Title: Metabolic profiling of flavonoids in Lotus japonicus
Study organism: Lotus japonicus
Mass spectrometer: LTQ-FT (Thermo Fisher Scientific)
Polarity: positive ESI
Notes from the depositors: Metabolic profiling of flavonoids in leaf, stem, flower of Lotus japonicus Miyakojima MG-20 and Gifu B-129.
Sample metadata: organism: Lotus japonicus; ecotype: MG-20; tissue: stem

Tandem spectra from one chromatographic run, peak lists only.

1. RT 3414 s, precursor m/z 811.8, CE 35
# mz	RA
736.4	100.0
737.0	90.3
680.0	61.2
788.3	34.5
801.7	24.9
722.6	18.6
802.5	12.8
737.9	12.0
438.0	11.6
681.0	11.1

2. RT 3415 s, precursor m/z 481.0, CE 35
# mz	RA
440.0	100.0
457.4	17.3
439.2	16.9
441.1	15.5
438.0	3.8
458.8	2.5

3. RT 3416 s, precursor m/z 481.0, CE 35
# mz	RA
440.0	100.0
441.0	17.3
439.2	16.7
457.6	12.8
456.7	6.4

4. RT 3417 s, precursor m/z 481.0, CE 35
# mz	RA
440.0	100.0
457.4	18.4
439.2	18.3
441.1	17.0
438.0	3.3
456.3	2.5
458.6	2.1

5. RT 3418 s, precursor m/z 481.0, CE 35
# mz	RA
440.0	100.0
438.0	30.5
439.2	19.8
441.0	16.3
457.6	12.2
456.9	6.7
455.7	4.2
458.7	2.4

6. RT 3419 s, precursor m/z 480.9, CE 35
# mz	RA
439.9	100.0
440.9	18.4
457.6	13.9
439.0	11.1
438.0	4.5
457.0	3.8
458.7	2.7
456.1	2.3

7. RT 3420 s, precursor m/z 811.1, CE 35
# mz	RA
736.4	100.0
737.1	90.6
680.1	64.9
788.1	23.8
666.1	17.8
681.1	12.2
793.4	11.6
722.6	11.6
801.8	10.2
438.0	8.3
